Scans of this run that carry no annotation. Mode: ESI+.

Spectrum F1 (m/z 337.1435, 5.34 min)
337.143 = 100
283.096 = 40
243.101 = 28
107.049 = 28
295.133 = 23
215.106 = 22
295.096 = 13
201.054 = 10
231.101 = 9
230.094 = 8
319.133 = 6
225.091 = 6
267.102 = 6
173.060 = 5
201.091 = 5
253.086 = 5
199.075 = 4
215.073 = 4
163.039 = 4
175.075 = 4
189.091 = 4
197.096 = 4
322.120 = 3
277.122 = 3
309.112 = 3
67.055 = 3
147.044 = 3
267.137 = 3
284.100 = 3
64.029 = 3
244.105 = 3
249.091 = 3
121.065 = 3
145.065 = 2
189.054 = 2
216.111 = 2

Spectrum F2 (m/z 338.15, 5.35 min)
283.096 = 100
338.146 = 93
107.049 = 89
243.101 = 71
215.106 = 65
295.132 = 53
295.096 = 30
284.100 = 30
231.101 = 28
201.054 = 25
230.094 = 24
296.136 = 20
244.105 = 20
267.101 = 19
173.060 = 19
225.091 = 16
163.039 = 16
215.072 = 15
216.110 = 15
199.075 = 14
201.091 = 13
319.132 = 13
253.086 = 12
175.075 = 12
296.100 = 11
322.119 = 11
121.065 = 10
108.053 = 10
189.091 = 10
309.111 = 9
267.137 = 9
147.044 = 9
197.096 = 9
145.065 = 8
277.122 = 8
67.055 = 7

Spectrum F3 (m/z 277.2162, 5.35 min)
93.070 = 100
121.101 = 65
107.086 = 61
135.117 = 60
79.055 = 53
81.070 = 36
95.086 = 29
149.132 = 26
67.055 = 22
69.070 = 16
109.101 = 16
105.070 = 15
133.101 = 14
91.055 = 14
55.055 = 13
277.217 = 13
83.086 = 12
119.086 = 11
147.117 = 10
97.102 = 7
163.148 = 6
161.132 = 5
131.086 = 5
94.074 = 5
57.071 = 5
171.117 = 4
235.168 = 4
145.101 = 4
136.120 = 4
108.089 = 4
157.101 = 3
175.148 = 2
159.117 = 2
122.104 = 2
185.132 = 2
221.154 = 2

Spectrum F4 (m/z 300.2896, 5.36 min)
300.289 = 100
104.071 = 65
58.066 = 35
57.071 = 18
71.086 = 11
63.907 = 8
85.102 = 7
282.279 = 6
95.086 = 3
252.268 = 3
56.050 = 2
264.268 = 2
63.903 = 2

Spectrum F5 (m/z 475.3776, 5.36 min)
123.117 = 100
95.086 = 89
109.101 = 67
217.159 = 58
135.117 = 50
121.101 = 39
133.101 = 37
135.080 = 35
147.117 = 34
107.086 = 32
149.096 = 32
149.132 = 30
119.086 = 28
81.070 = 27
189.163 = 27
127.112 = 25
161.132 = 24
203.179 = 24
199.148 = 24
111.081 = 24
175.148 = 20
83.086 = 20
203.143 = 19
187.148 = 19
159.117 = 18
205.158 = 17
439.356 = 17
201.164 = 15
429.084 = 14
163.148 = 13
145.101 = 13
173.132 = 13
69.070 = 12
219.174 = 12
475.380 = 12
93.070 = 12

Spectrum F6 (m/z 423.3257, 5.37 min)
121.101 = 100
95.086 = 99
109.101 = 98
159.117 = 91
85.065 = 91
173.132 = 89
147.117 = 81
133.101 = 80
187.148 = 79
107.086 = 75
145.101 = 70
161.132 = 69
135.117 = 69
201.164 = 55
81.070 = 54
119.086 = 54
175.148 = 53
231.174 = 47
199.148 = 46
123.117 = 45
405.314 = 45
93.070 = 43
189.164 = 43
149.133 = 42
171.117 = 40
185.132 = 40
213.164 = 38
99.081 = 38
423.325 = 38
131.086 = 37
157.101 = 36
217.158 = 33
69.070 = 30
197.132 = 30
105.070 = 29
215.180 = 28

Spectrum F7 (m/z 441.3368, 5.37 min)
95.086 = 100
121.101 = 93
107.086 = 92
109.101 = 92
135.117 = 90
133.101 = 81
147.117 = 80
85.065 = 79
161.132 = 70
119.086 = 62
159.117 = 62
187.148 = 61
201.164 = 54
145.101 = 52
81.070 = 52
173.132 = 51
149.132 = 48
175.148 = 43
93.070 = 40
123.117 = 38
99.081 = 35
105.070 = 34
185.132 = 34
97.101 = 32
163.147 = 32
83.086 = 31
69.070 = 30
131.086 = 27
189.164 = 27
423.322 = 27
171.117 = 25
199.148 = 25
205.159 = 25
217.159 = 24
215.179 = 23
177.127 = 23

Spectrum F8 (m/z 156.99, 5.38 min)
115.964 = 100
74.938 = 29
125.003 = 27
133.975 = 21
106.992 = 17
92.948 = 10
97.008 = 8
78.998 = 3
110.071 = 2
142.077 = 2

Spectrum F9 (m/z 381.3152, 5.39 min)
133.101 = 100
95.086 = 83
109.101 = 80
121.101 = 72
107.086 = 71
81.070 = 70
147.117 = 66
161.132 = 64
135.117 = 57
175.148 = 54
189.164 = 52
187.148 = 47
123.117 = 45
119.086 = 45
149.133 = 44
381.316 = 43
363.304 = 40
203.179 = 37
173.132 = 36
93.070 = 35
159.117 = 33
163.148 = 29
105.070 = 28
201.164 = 27
145.101 = 27
131.049 = 24
213.164 = 23
217.194 = 21
137.133 = 19
177.127 = 18
69.070 = 18
199.148 = 18
191.179 = 18
191.143 = 17
215.179 = 17
177.164 = 16

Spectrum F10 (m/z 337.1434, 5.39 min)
337.143 = 100
283.096 = 41
243.102 = 31
107.049 = 27
215.106 = 25
295.132 = 25
295.096 = 14
231.102 = 10
201.055 = 9
230.093 = 9
267.102 = 7
201.090 = 7
319.133 = 7
173.059 = 6
97.992 = 6
225.090 = 5
322.121 = 5
253.086 = 5
215.072 = 5
163.039 = 5
175.075 = 5
309.112 = 5
81.070 = 4
277.122 = 4
56.965 = 4
284.099 = 4
67.055 = 4
199.076 = 4
147.044 = 4
121.065 = 3
189.091 = 3
267.137 = 3
95.086 = 3
249.090 = 3
145.065 = 3
296.134 = 2

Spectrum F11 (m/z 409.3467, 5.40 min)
95.086 = 100
109.101 = 98
121.101 = 84
135.117 = 71
81.070 = 62
123.117 = 61
107.086 = 59
133.101 = 57
147.117 = 51
161.132 = 48
119.086 = 48
149.133 = 40
189.164 = 39
175.148 = 38
163.148 = 35
187.148 = 31
173.133 = 30
189.127 = 30
159.117 = 29
203.179 = 28
177.164 = 25
93.070 = 24
201.164 = 24
145.101 = 23
409.346 = 23
191.143 = 21
69.071 = 21
137.132 = 21
217.195 = 19
205.159 = 19
105.070 = 18
83.086 = 18
203.143 = 18
67.055 = 16
191.180 = 16
199.148 = 16

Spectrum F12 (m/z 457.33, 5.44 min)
121.101 = 100
109.101 = 95
85.065 = 95
187.148 = 94
95.086 = 93
147.117 = 84
161.132 = 81
133.101 = 71
107.086 = 68
81.070 = 62
149.133 = 60
159.117 = 57
135.117 = 56
205.159 = 56
119.085 = 54
173.132 = 53
175.148 = 51
145.101 = 50
93.070 = 48
123.117 = 48
201.164 = 48
163.148 = 46
105.070 = 46
69.070 = 39
247.169 = 38
189.164 = 34
149.096 = 33
97.101 = 32
83.086 = 30
185.133 = 28
127.075 = 27
203.179 = 27
111.080 = 26
191.142 = 24
219.174 = 24
177.091 = 23

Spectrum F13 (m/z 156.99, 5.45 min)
115.964 = 100
74.938 = 30
125.003 = 25
133.975 = 23
106.992 = 17
92.948 = 11
97.008 = 7
78.998 = 3

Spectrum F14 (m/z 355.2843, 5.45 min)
69.070 = 100
81.070 = 90
95.086 = 87
83.086 = 69
67.055 = 63
55.055 = 62
97.102 = 43
109.101 = 40
57.034 = 29
121.101 = 28
93.070 = 28
107.086 = 23
123.117 = 16
79.055 = 16
135.117 = 14
57.071 = 13
133.101 = 13
119.086 = 12
97.065 = 11
147.117 = 11
91.054 = 10
105.070 = 10
63.905 = 9
111.117 = 8
71.050 = 8
149.132 = 7
111.081 = 6
85.065 = 6
71.086 = 5
161.132 = 4
175.148 = 4
137.132 = 4
125.096 = 4
308.900 = 4
163.148 = 4
82.074 = 4

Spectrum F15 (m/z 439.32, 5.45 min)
127.075 = 100
99.081 = 71
121.101 = 60
95.086 = 59
81.070 = 55
109.101 = 54
187.148 = 50
147.117 = 49
107.086 = 49
161.132 = 47
133.101 = 43
119.086 = 42
135.117 = 41
85.065 = 38
159.117 = 37
173.132 = 36
175.148 = 35
145.101 = 34
201.164 = 30
123.117 = 27
149.133 = 26
163.148 = 21
93.070 = 20
83.086 = 20
69.070 = 19
205.159 = 19
189.164 = 18
105.070 = 17
185.132 = 17
203.179 = 16
199.148 = 15
171.117 = 15
203.144 = 14
157.101 = 13
137.096 = 12
137.133 = 11

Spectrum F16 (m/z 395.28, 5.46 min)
98.097 = 100
311.117 = 55
182.154 = 16
395.277 = 14
159.117 = 5
99.100 = 4
312.121 = 4
133.101 = 4
69.070 = 4
121.101 = 3
95.086 = 3
109.101 = 3
81.070 = 3
145.101 = 3
57.070 = 2

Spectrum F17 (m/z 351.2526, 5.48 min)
71.086 = 100
93.070 = 75
179.143 = 67
81.070 = 59
99.081 = 58
95.086 = 54
67.055 = 47
107.086 = 46
79.055 = 44
121.101 = 40
151.112 = 36
135.117 = 36
91.054 = 32
109.101 = 29
119.086 = 29
161.132 = 29
133.101 = 26
105.070 = 26
69.071 = 24
83.086 = 21
57.034 = 19
55.055 = 15
97.065 = 15
147.117 = 14
83.050 = 12
163.111 = 12
149.133 = 11
145.101 = 9
95.049 = 9
137.096 = 9
107.049 = 8
311.188 = 8
57.070 = 7
131.085 = 7
277.216 = 7
97.101 = 4

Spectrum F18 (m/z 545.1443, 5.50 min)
459.107 = 100
487.102 = 60
471.107 = 42
445.090 = 30
427.081 = 29
429.099 = 25
460.111 = 21
470.099 = 20
456.084 = 20
441.098 = 15
488.106 = 14
444.084 = 13
545.141 = 12
428.086 = 10
414.073 = 10
472.069 = 8
502.125 = 8
455.077 = 8
415.080 = 7
453.097 = 7
446.093 = 6
457.088 = 5
430.102 = 5
442.101 = 4
426.071 = 4
503.129 = 4
439.078 = 3
438.075 = 3

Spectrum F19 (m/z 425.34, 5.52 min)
95.086 = 100
121.101 = 70
109.101 = 66
135.117 = 61
107.086 = 59
81.070 = 58
161.132 = 58
147.117 = 54
133.101 = 50
119.085 = 44
175.148 = 43
123.117 = 42
203.179 = 40
149.132 = 38
137.132 = 38
173.132 = 38
189.163 = 38
105.070 = 37
93.070 = 37
185.132 = 37
205.195 = 36
159.117 = 36
217.195 = 35
163.148 = 34
199.148 = 31
145.101 = 30
201.163 = 26
157.101 = 25
191.179 = 24
187.148 = 24
69.070 = 23
131.085 = 20
143.085 = 19
83.086 = 18
425.340 = 18
215.179 = 18

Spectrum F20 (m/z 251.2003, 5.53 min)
125.096 = 100
81.070 = 88
95.086 = 69
67.055 = 69
55.018 = 61
109.101 = 57
93.070 = 57
55.055 = 54
107.086 = 53
121.101 = 48
97.101 = 37
229.074 = 35
135.117 = 34
69.070 = 29
57.071 = 29
79.055 = 26
123.117 = 24
83.086 = 18
85.065 = 16
63.935 = 14
149.132 = 14
191.179 = 13
135.080 = 13
233.190 = 13
133.101 = 13
83.050 = 13
85.102 = 12
149.096 = 12
111.081 = 12
251.200 = 12
247.085 = 11
113.096 = 11
131.085 = 10
71.050 = 10
153.128 = 10
155.106 = 8

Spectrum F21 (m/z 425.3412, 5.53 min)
95.086 = 100
121.101 = 76
107.086 = 72
109.101 = 71
81.070 = 67
135.117 = 64
161.132 = 59
147.117 = 57
133.101 = 54
123.117 = 50
119.086 = 46
93.070 = 46
149.133 = 44
189.164 = 44
175.148 = 42
203.180 = 40
173.132 = 40
205.195 = 39
185.132 = 36
217.195 = 34
159.117 = 33
105.070 = 33
163.148 = 33
199.149 = 31
137.132 = 31
157.101 = 29
191.179 = 29
63.946 = 27
201.164 = 27
145.101 = 25
187.148 = 24
69.070 = 22
143.085 = 21
215.179 = 21
131.086 = 21
171.116 = 19

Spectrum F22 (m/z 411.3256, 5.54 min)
161.132 = 100
95.086 = 92
175.148 = 80
121.101 = 69
135.117 = 63
109.101 = 61
147.117 = 59
107.086 = 58
133.101 = 52
81.070 = 51
123.117 = 49
119.085 = 43
217.194 = 43
163.148 = 42
203.179 = 42
205.195 = 42
149.132 = 36
189.163 = 33
191.179 = 33
137.132 = 33
93.070 = 31
105.070 = 29
69.070 = 27
411.326 = 23
189.127 = 22
159.117 = 21
83.086 = 21
173.132 = 21
203.143 = 16
187.148 = 15
215.179 = 15
177.163 = 14
201.163 = 14
145.101 = 13
207.137 = 13
97.101 = 12

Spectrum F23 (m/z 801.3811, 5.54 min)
801.382 = 100
547.231 = 45
533.215 = 44
548.233 = 18
534.219 = 12
633.304 = 7
619.291 = 7
381.168 = 5
296.105 = 2
295.095 = 2
620.293 = 2
159.042 = 2
517.217 = 2
549.239 = 2
561.240 = 2
786.359 = 2
602.577 = 2
547.315 = 1
490.759 = 1
740.303 = 1
689.634 = 1
605.269 = 1
353.434 = 1
258.270 = 1
771.346 = 1
173.986 = 1
401.879 = 1
113.108 = 1
317.351 = 1

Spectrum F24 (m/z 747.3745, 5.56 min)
137.060 = 100
163.075 = 43
131.049 = 19
151.075 = 11
133.065 = 7
254.980 = 6
267.101 = 5
261.091 = 5
263.106 = 5
295.132 = 5
235.075 = 5
175.075 = 4
161.060 = 2
187.076 = 2
145.065 = 2
425.173 = 2

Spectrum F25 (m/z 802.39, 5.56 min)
802.384 = 100
533.215 = 59
534.219 = 39
547.230 = 36
548.234 = 32
619.283 = 14
549.237 = 12
633.303 = 11
634.301 = 5
296.101 = 5
620.289 = 4
367.150 = 3
159.042 = 3
535.219 = 3
755.330 = 3
349.423 = 3
517.220 = 3
769.756 = 2
381.168 = 2
786.352 = 2
281.079 = 2
552.193 = 2
728.413 = 2

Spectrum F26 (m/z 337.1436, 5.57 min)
337.143 = 100
283.096 = 21
243.102 = 19
295.133 = 15
107.049 = 12
215.106 = 10
295.096 = 10
201.055 = 5
231.101 = 5
319.134 = 4
230.093 = 4
199.075 = 3
225.091 = 3
67.055 = 3
173.060 = 3
201.090 = 3
284.100 = 3
253.086 = 3
267.102 = 3
322.118 = 3
215.070 = 2
309.149 = 2
309.112 = 2
81.070 = 2
95.086 = 2
175.075 = 2
244.105 = 2
189.091 = 2
197.096 = 2
296.136 = 2
121.065 = 2
163.039 = 2
277.122 = 1
217.087 = 1
296.103 = 1
171.080 = 1

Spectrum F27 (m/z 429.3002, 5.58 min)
133.101 = 100
135.081 = 98
203.143 = 70
107.086 = 69
121.101 = 65
95.086 = 59
147.117 = 58
175.112 = 55
159.117 = 49
135.116 = 48
161.096 = 47
109.102 = 46
81.070 = 45
161.132 = 40
119.085 = 39
123.117 = 33
215.143 = 33
189.164 = 33
189.127 = 32
185.133 = 32
177.128 = 32
173.132 = 32
175.148 = 32
105.070 = 31
199.148 = 31
149.096 = 31
137.096 = 30
217.158 = 30
145.101 = 29
85.065 = 29
69.070 = 28
229.159 = 28
187.148 = 27
273.185 = 26
149.133 = 26
201.163 = 25

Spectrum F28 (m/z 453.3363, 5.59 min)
127.075 = 100
99.081 = 77
121.101 = 60
133.101 = 59
95.086 = 58
107.086 = 56
109.101 = 55
161.132 = 47
145.101 = 47
119.086 = 46
81.070 = 45
159.117 = 43
147.117 = 42
135.117 = 38
173.132 = 34
105.070 = 31
187.148 = 30
199.148 = 29
201.164 = 29
123.117 = 28
69.070 = 27
64.090 = 26
93.070 = 26
149.133 = 25
171.116 = 25
175.148 = 23
185.132 = 22
213.163 = 22
189.164 = 22
83.086 = 21
131.086 = 18
123.081 = 17
157.101 = 17
137.096 = 17
215.179 = 17
203.179 = 16

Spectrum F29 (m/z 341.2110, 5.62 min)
203.106 = 100
285.148 = 64
111.081 = 21
149.059 = 13
175.112 = 12
257.153 = 12
227.106 = 11
175.075 = 11
267.138 = 8
286.152 = 8
204.110 = 7
161.059 = 6
121.065 = 5
107.086 = 5
109.101 = 5
185.096 = 4
147.080 = 4
239.143 = 4
173.059 = 3
187.075 = 3
137.096 = 3
81.070 = 3
95.086 = 3
109.065 = 3
209.096 = 3
69.070 = 2
147.043 = 2
225.091 = 2
189.091 = 2
93.070 = 2
121.101 = 2
165.054 = 2
149.096 = 2
133.064 = 2
241.124 = 2
199.113 = 2

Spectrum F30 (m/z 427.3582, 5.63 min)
95.086 = 100
123.117 = 98
121.102 = 78
85.065 = 72
109.102 = 71
189.164 = 71
187.148 = 68
175.148 = 65
215.180 = 65
107.086 = 63
133.101 = 63
161.133 = 61
243.211 = 60
81.071 = 56
173.133 = 56
147.117 = 55
119.086 = 50
159.117 = 50
149.133 = 48
213.164 = 47
135.117 = 46
231.175 = 40
203.180 = 40
201.164 = 38
163.148 = 37
271.206 = 36
409.348 = 34
145.101 = 32
177.164 = 28
233.190 = 28
137.133 = 28
253.195 = 24
105.070 = 22
93.070 = 22
191.143 = 21
229.196 = 20

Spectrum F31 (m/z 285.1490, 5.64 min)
149.060 = 100
111.081 = 36
121.065 = 19
107.086 = 18
177.055 = 16
175.075 = 16
147.080 = 14
173.059 = 13
161.060 = 13
227.106 = 13
81.070 = 12
93.070 = 11
109.065 = 10
285.148 = 10
225.091 = 9
109.101 = 8
137.096 = 8
187.075 = 8
209.095 = 8
105.070 = 7
267.138 = 7
95.086 = 7
204.110 = 7
133.065 = 7
189.091 = 7
150.063 = 7
149.095 = 6
163.075 = 5
233.899 = 5
123.080 = 5
121.101 = 5
203.107 = 4
119.085 = 4
239.143 = 4
131.086 = 4
165.055 = 4

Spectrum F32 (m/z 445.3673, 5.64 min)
95.086 = 100
189.164 = 48
135.117 = 47
121.101 = 44
107.086 = 43
133.101 = 41
81.070 = 38
109.101 = 36
147.117 = 33
161.132 = 32
201.164 = 30
149.132 = 30
119.086 = 28
137.132 = 26
175.148 = 25
187.148 = 23
123.117 = 23
203.180 = 21
113.096 = 20
145.101 = 19
85.065 = 17
159.117 = 16
173.133 = 16
93.070 = 16
177.163 = 15
163.148 = 15
105.070 = 14
215.179 = 13
219.175 = 11
71.050 = 11
207.175 = 9
69.070 = 8
83.086 = 8
189.006 = 7
67.055 = 7
97.101 = 7

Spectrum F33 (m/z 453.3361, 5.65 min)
187.148 = 100
201.163 = 98
161.132 = 82
133.101 = 79
147.117 = 78
95.086 = 74
159.116 = 65
121.101 = 65
173.132 = 61
109.101 = 61
107.086 = 59
435.326 = 59
215.179 = 57
119.085 = 56
175.148 = 48
145.101 = 47
135.117 = 47
189.164 = 42
81.070 = 41
149.132 = 41
203.179 = 33
105.070 = 33
163.148 = 28
93.070 = 28
185.132 = 28
123.117 = 27
213.164 = 27
436.331 = 27
171.116 = 26
199.148 = 25
157.101 = 23
215.143 = 21
69.071 = 20
131.086 = 18
205.159 = 18
219.175 = 18

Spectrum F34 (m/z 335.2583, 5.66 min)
81.070 = 100
95.086 = 96
67.055 = 65
109.101 = 47
123.117 = 27
137.133 = 13
107.086 = 12
69.070 = 11
121.101 = 11
57.034 = 11
93.070 = 10
141.054 = 9
63.901 = 8
83.086 = 8
135.117 = 8
189.006 = 7
79.055 = 7
149.132 = 6
151.148 = 6
174.990 = 5
97.065 = 5
317.179 = 5
155.106 = 5
133.101 = 5
55.055 = 5
119.086 = 5
111.044 = 4
97.101 = 4
145.101 = 4
169.016 = 4
159.117 = 3
111.081 = 3
123.081 = 3
96.089 = 3
82.074 = 3
161.133 = 3

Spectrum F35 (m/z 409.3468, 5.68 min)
95.086 = 100
109.102 = 71
121.101 = 63
85.065 = 62
161.133 = 61
203.180 = 61
187.148 = 58
107.086 = 56
147.117 = 54
133.101 = 51
135.117 = 49
175.148 = 45
123.117 = 45
149.132 = 44
217.195 = 42
119.086 = 41
81.070 = 41
189.164 = 41
163.148 = 38
173.132 = 35
137.132 = 34
159.117 = 32
105.070 = 30
201.163 = 29
191.179 = 28
177.163 = 27
145.101 = 27
391.337 = 26
69.070 = 26
93.070 = 24
409.347 = 21
215.179 = 20
229.195 = 18
227.179 = 15
97.102 = 15
151.148 = 15

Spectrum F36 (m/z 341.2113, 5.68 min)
203.107 = 100
285.148 = 59
111.081 = 16
175.112 = 14
227.107 = 11
149.060 = 11
257.154 = 11
69.071 = 10
107.086 = 10
267.137 = 10
109.101 = 10
81.070 = 9
95.086 = 9
175.075 = 9
204.110 = 9
93.070 = 8
121.101 = 7
121.065 = 7
83.086 = 6
161.060 = 6
286.153 = 5
137.096 = 5
147.081 = 5
185.096 = 5
135.117 = 5
163.076 = 4
201.091 = 4
55.055 = 4
187.076 = 4
239.143 = 4
67.055 = 4
209.095 = 4
133.102 = 3
149.096 = 3
119.086 = 2
165.055 = 2

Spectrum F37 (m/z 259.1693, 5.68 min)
203.107 = 100
161.060 = 15
185.096 = 13
165.055 = 12
147.044 = 11
204.110 = 10
69.070 = 7
259.169 = 6
119.049 = 6
175.112 = 5
157.101 = 5
117.070 = 3
145.065 = 2
149.060 = 2

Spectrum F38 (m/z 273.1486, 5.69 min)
217.086 = 100
69.071 = 46
199.075 = 43
205.086 = 15
161.096 = 9
218.089 = 8
171.080 = 5
143.086 = 4
187.076 = 3
145.101 = 3
200.079 = 3
184.052 = 2
173.096 = 2

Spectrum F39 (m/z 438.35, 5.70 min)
95.086 = 100
121.101 = 88
161.133 = 80
109.102 = 78
175.148 = 77
147.117 = 76
107.086 = 75
133.101 = 70
119.086 = 65
135.117 = 63
137.096 = 61
81.070 = 56
159.117 = 48
105.070 = 47
173.133 = 46
145.101 = 46
149.133 = 45
189.164 = 43
123.117 = 40
203.180 = 39
187.148 = 38
93.070 = 35
201.164 = 32
163.148 = 28
217.195 = 24
185.133 = 23
199.148 = 23
137.133 = 22
215.180 = 22
149.096 = 21
131.086 = 21
69.070 = 20
171.117 = 19
213.164 = 18
157.101 = 17
217.159 = 17

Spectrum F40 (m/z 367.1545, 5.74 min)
367.155 = 100
243.102 = 71
215.107 = 61
325.144 = 30
137.060 = 19
313.108 = 16
177.055 = 15
201.055 = 13
225.091 = 9
325.107 = 7
228.078 = 7
173.060 = 7
201.091 = 7
63.979 = 7
244.105 = 6
189.055 = 5
216.110 = 5
197.096 = 5
326.148 = 4
189.092 = 4
149.060 = 4
215.071 = 4
283.097 = 4
349.142 = 3
173.097 = 3
95.086 = 3
191.071 = 3
187.112 = 3
175.076 = 3
352.131 = 3
297.113 = 2
145.065 = 2
339.122 = 2
230.095 = 2
191.107 = 2
163.075 = 2

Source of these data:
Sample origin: Euphorbiaceae
Instrument: Q-Exactive Plus
Preparation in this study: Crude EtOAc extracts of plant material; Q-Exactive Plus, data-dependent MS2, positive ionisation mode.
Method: Q-Exactive Plus, ddMS2, positive mode
Extract: ethyl acetate
Material: plant crude extract
Setting: New Caledonia
Project: New Caledonian Euphorbiaceae part1
Accession: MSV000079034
